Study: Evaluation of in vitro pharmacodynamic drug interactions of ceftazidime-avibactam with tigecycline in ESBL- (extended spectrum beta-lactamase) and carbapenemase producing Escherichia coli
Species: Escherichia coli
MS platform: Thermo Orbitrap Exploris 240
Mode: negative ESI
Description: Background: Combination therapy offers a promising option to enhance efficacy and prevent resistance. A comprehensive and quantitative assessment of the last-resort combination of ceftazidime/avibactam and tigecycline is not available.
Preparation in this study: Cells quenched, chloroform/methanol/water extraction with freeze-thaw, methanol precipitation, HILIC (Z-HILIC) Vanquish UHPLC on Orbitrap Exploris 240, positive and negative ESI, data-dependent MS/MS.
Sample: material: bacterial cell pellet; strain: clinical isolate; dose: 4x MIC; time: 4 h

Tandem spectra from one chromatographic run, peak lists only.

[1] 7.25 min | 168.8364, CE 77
168.8365: 1.000, 150.4709: 0.015, 43.6258: 0.014, 146.8367: 0.012, 162.6939: 0.010

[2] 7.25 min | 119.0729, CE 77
119.0731: 1.000, 76.9702: 0.019, 72.0640: 0.018, 89.0349: 0.007, 60.9753: 0.005

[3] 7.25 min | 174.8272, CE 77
174.8285: 1.000, 147.9582: 0.026, 149.1374: 0.021, 154.4023: 0.021

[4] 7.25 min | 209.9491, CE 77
61.9885: 1.000, 209.9493: 0.177, 95.5501: 0.023

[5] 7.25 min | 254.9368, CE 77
119.0733: 1.000, 97.0480: 0.516, 97.9806: 0.511, 183.1046: 0.462

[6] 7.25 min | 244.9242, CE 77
59.0140: 1.000, 74.1782: 0.283, 71.3943: 0.266, 109.8817: 0.264, 94.9422: 0.263

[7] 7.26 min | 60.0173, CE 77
60.0173: 1.000

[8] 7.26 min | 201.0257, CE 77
59.0139: 1.000, 157.0360: 0.077, 201.0253: 0.074, 119.0731: 0.048

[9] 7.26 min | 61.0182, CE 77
61.0182: 1.000

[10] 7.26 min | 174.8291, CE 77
174.8286: 1.000, 59.0139: 0.029, 109.0934: 0.020, 68.0906: 0.018, 158.8238: 0.016

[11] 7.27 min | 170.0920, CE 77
153.0650: 1.000, 170.0924: 0.631, 72.0091: 0.385, 134.8659: 0.376

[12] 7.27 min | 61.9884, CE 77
61.9885: 1.000, 45.9935: 0.063

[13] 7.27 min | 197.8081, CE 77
162.8394: 1.000, 197.8082: 0.416, 160.8424: 0.389, 61.9885: 0.282

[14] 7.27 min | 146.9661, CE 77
61.9885: 1.000, 45.9936: 0.047

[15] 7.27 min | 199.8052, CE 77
162.8394: 1.000, 164.8364: 0.911, 61.9885: 0.632, 199.8051: 0.571, 123.8798: 0.032

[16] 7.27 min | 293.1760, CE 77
221.1550: 1.000, 236.1057: 0.612, 220.1471: 0.590, 192.1157: 0.091, 71.0140: 0.043, 282.2782: 0.035

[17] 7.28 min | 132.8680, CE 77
132.8681: 1.000, 48.1102: 0.017, 59.1874: 0.017, 41.5590: 0.016, 62.6336: 0.016, 41.4899: 0.015

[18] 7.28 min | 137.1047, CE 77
137.1048: 1.000, 99.9260: 0.146, 75.9540: 0.028

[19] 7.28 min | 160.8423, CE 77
160.8424: 1.000, 95.8075: 0.031, 133.8789: 0.029, 100.3487: 0.023

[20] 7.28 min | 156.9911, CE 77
59.0139: 1.000, 47.2748: 0.055, 43.3906: 0.046, 46.8954: 0.045, 86.5193: 0.042

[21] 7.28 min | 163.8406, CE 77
163.8407: 1.000, 57.8082: 0.057, 40.8987: 0.055, 68.6799: 0.053, 73.1280: 0.052, 50.6411: 0.051, 132.4015: 0.050

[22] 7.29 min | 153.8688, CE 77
153.8690: 1.000, 47.9995: 0.648, 85.5879: 0.038, 142.2592: 0.038, 87.1271: 0.036, 41.2965: 0.035, 48.1159: 0.035

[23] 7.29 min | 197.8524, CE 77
162.8395: 1.000, 160.8424: 0.371, 61.9885: 0.285

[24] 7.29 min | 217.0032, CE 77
59.0139: 1.000, 174.9928: 0.325, 217.0038: 0.133

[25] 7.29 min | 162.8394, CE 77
162.8395: 1.000, 47.4577: 0.020, 51.5708: 0.020, 84.2130: 0.019, 80.6240: 0.018

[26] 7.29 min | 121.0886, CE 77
121.0887: 1.000, 64.4086: 0.011, 70.4309: 0.011, 83.5495: 0.011, 72.1987: 0.011

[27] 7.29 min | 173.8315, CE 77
173.8312: 1.000, 44.1766: 0.084, 167.3993: 0.073, 46.6347: 0.073, 89.6954: 0.068

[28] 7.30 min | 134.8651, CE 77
134.8659: 1.000, 99.9258: 0.349

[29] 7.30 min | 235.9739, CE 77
59.0139: 1.000, 192.1152: 0.135, 223.8197: 0.091, 93.9899: 0.085, 186.8177: 0.073

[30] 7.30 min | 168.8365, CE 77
168.8366: 1.000, 126.9045: 0.014, 134.9198: 0.007, 98.0272: 0.006, 40.0427: 0.006, 52.0679: 0.006
